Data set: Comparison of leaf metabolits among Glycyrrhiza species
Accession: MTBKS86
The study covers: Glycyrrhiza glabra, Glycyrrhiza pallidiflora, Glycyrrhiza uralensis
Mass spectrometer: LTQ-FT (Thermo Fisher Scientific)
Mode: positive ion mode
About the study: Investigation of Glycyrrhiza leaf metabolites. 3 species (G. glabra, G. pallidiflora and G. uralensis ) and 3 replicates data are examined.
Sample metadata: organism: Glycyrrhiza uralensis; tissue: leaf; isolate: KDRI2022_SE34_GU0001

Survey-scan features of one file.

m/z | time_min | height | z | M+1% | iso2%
441.098 | 32.19 | 2.5e4 | - | - | -
962.389 | 32.19 | 2.2e4 | 1 | 57 | -
378.025 | 32.29 | 2.8e4 | 1 | 19 | -
271.188 | 32.34 | 2.8e4 | 1 | 25 | -
337.573 | 32.41 | 6.8e4 | - | - | -
617.135 | 32.41 | 3.0e4 | - | - | -
423.090 | 32.41 | 2.7e4 | - | - | -
609.271 | 32.41 | 2.7e4 | - | - | -
418.135 | 32.41 | 1.9e4 | - | - | -
595.188 | 32.44 | 4.9e4 | 1 | 24 | -
595.124 | 32.44 | 4.5e4 | 1 | 20 | -
449.109 | 32.44 | 3.7e4 | - | - | -
595.199 | 32.44 | 1.8e4 | - | - | -
617.122 | 32.46 | 9.1e4 | 1 | 27 | -
911.222 | 32.46 | 4.1e4 | 2 | 82 | -
297.577 | 32.46 | 3.4e4 | - | - | -
679.120 | 32.46 | 2.4e4 | 1 | 39 | -
1203.443 | 32.46 | 2.0e4 | 1 | 59 | -
441.174 | 32.46 | 1.9e4 | - | - | -
606.152 | 32.46 | 1.7e4 | - | - | -
297.575 | 32.46 | 1.7e4 | - | - | -
297.584 | 32.49 | 7.0e4 | 2 | 32 | -
338.075 | 32.49 | 2.6e4 | - | - | -
297.586 | 32.49 | 2.5e4 | 2 | 45 | -
308.567 | 32.49 | 1.7e4 | - | - | -
1108.001 | 32.49 | 1.6e4 | - | - | -
440.192 | 32.51 | 2.5e4 | - | - | -
308.577 | 32.51 | 2.0e4 | - | - | -
445.148 | 32.51 | 1.7e4 | - | - | -
271.188 | 32.54 | 2.7e4 | - | - | -
619.128 | 32.57 | 1.5e4 | - | - | -
787.194 | 32.60 | 2.3e4 | - | - | -
1123.681 | 32.65 | 6.0e4 | 1 | 72 | -
622.272 | 32.65 | 3.7e4 | 1 | 27 | -
810.401 | 32.65 | 2.2e4 | - | - | -
647.159 | 32.68 | 3.6e4 | - | - | -
520.203 | 32.68 | 3.0e4 | - | - | -
627.227 | 32.68 | 2.4e4 | - | - | -
469.354 | 32.68 | 2.0e4 | - | - | -
249.206 | 32.68 | 1.6e4 | - | - | -
685.188 | 32.70 | 9.5e4 | 1 | 27 | -
707.146 | 32.70 | 4.5e4 | 1 | 23 | -
382.589 | 32.70 | 2.7e4 | - | - | -
525.159 | 32.70 | 2.1e4 | - | - | -
723.145 | 32.70 | 1.8e4 | - | - | -
443.189 | 32.73 | 7.3e4 | - | - | -
342.591 | 32.73 | 2.6e4 | - | - | -
1165.362 | 32.73 | 2.3e4 | - | - | -
1160.407 | 32.73 | 2.3e4 | - | - | -
1122.427 | 32.73 | 1.6e4 | 1 | 67 | -
1257.279 | 32.76 | 2.5e4 | - | - | -
476.197 | 32.76 | 2.5e4 | - | - | -
481.176 | 32.76 | 2.1e4 | - | - | -
438.220 | 32.76 | 2.0e4 | - | - | -
438.241 | 32.76 | 1.7e4 | - | - | -
519.114 | 32.76 | 1.7e4 | - | - | -
342.600 | 32.76 | 1.7e4 | - | - | -
1235.296 | 32.78 | 6.2e4 | 1 | 56 | -
1031.267 | 32.78 | 6.0e4 | - | - | -
1026.312 | 32.78 | 4.5e4 | 1 | 40 | -
988.331 | 32.78 | 4.1e4 | 1 | 51 | -
379.039 | 32.78 | 3.4e4 | 1 | 25 | -
308.001 | 32.80 | 6.2e4 | - | - | -
235.177 | 32.80 | 6.0e4 | - | - | -
303.050 | 32.80 | 4.8e4 | - | - | -
378.025 | 32.80 | 3.3e4 | - | - | -
1009.284 | 32.80 | 3.0e4 | - | - | -
573.077 | 32.83 | 4.2e4 | 1 | 23 | -
1071.301 | 32.83 | 3.8e4 | 1 | 50 | -
538.229 | 32.83 | 2.1e4 | - | - | -
543.184 | 32.83 | 2.1e4 | - | - | -
1123.098 | 32.85 | 4.6e4 | 1 | 52 | -
275.550 | 32.85 | 2.7e4 | - | - | -
303.044 | 32.85 | 1.5e4 | - | - | -
1101.120 | 32.87 | 8.7e4 | 1 | 55 | 15
275.546 | 32.87 | 7.8e4 | 2 | 25 | -
552.099 | 32.87 | 7.5e4 | - | - | -
573.063 | 32.87 | 6.9e4 | 1 | 21 | -
303.050 | 32.87 | 6.6e4 | - | - | -
275.543 | 32.87 | 4.6e4 | 2 | 43 | -
275.556 | 32.87 | 4.4e4 | - | - | -
1118.230 | 32.87 | 4.2e4 | - | - | -
1123.155 | 32.87 | 3.3e4 | - | - | -
1123.229 | 32.87 | 2.5e4 | - | - | -
275.558 | 32.87 | 2.5e4 | - | - | -
1121.180 | 32.87 | 2.4e4 | - | - | -
1395.725 | 32.87 | 1.8e4 | - | - | -
539.638 | 32.87 | 1.5e4 | - | - | -
376.028 | 32.90 | 3.8e4 | - | - | -
359.749 | 32.92 | 1.6e4 | - | - | -
1120.178 | 32.94 | 4.0e4 | 2 | 120 | -
845.127 | 32.94 | 3.7e4 | 2 | 75 | -
552.126 | 32.94 | 2.4e4 | - | - | -
308.001 | 32.96 | 5.4e4 | 1 | 16 | 17
315.542 | 32.96 | 4.3e4 | - | - | -
1139.151 | 32.96 | 3.7e4 | 1 | 82 | 34
1159.381 | 32.96 | 2.9e4 | 1 | 55 | -
286.544 | 32.96 | 2.4e4 | - | - | -
311.995 | 32.96 | 2.1e4 | - | - | -
336.056 | 32.96 | 1.8e4 | - | - | -
